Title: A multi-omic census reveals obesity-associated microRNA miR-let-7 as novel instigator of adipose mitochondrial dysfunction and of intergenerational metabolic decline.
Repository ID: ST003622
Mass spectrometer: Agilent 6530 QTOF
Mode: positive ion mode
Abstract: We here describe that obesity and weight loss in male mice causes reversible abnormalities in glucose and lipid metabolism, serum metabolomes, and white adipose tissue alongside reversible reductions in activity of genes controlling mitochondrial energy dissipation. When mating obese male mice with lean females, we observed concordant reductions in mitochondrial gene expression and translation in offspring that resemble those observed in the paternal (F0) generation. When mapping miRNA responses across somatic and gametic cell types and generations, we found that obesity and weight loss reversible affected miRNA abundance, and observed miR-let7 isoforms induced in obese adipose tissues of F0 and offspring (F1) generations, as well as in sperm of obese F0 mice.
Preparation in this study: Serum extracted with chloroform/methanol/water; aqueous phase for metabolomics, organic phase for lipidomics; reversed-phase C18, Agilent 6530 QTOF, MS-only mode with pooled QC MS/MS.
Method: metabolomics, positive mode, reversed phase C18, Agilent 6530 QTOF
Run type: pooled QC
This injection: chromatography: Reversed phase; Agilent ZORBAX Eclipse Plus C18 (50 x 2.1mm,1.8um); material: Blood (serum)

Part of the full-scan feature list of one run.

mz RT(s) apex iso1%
89.507 352 5.3e3 -
228.269 352 1.5e5 16
256.300 354 6.5e4 18
616.177 354 1.8e4 48
451.195 354 3.0e3 -
274.144 356 7.1e3 21
515.204 356 3.2e3 -
274.193 356 3.2e3 -
559.170 356 1.0e4 27
339.177 358 4.2e3 -
492.279 358 3.6e3 29
317.196 358 3.6e3 -
302.139 358 3.7e3 19
603.194 358 2.2e4 30
448.255 358 9.2e3 28
619.165 358 4.0e3 25
581.213 358 3.4e3 34
404.228 359 1.6e4 22
448.253 359 7.8e3 33
583.254 359 3.4e3 -
360.202 359 2.4e4 20
302.305 359 9.7e3 22
365.158 359 7.7e3 18
316.176 360 2.6e4 18
321.131 360 1.4e4 -
263.128 360 7.6e3 19
647.220 360 1.9e4 32
277.106 360 1.4e4 15
250.178 360 1.2e4 -
228.195 360 1.1e4 18
272.150 360 9.9e3 18
122.054 361 8.7e3 -
274.145 361 3.6e3 -
691.247 362 9.0e3 31
114.067 362 4.0e3 -
272.254 363 4.0e3 -
378.241 363 7.4e3 -
301.079 363 3.0e3 -
227.126 364 8.7e4 11
205.144 364 3.3e4 11
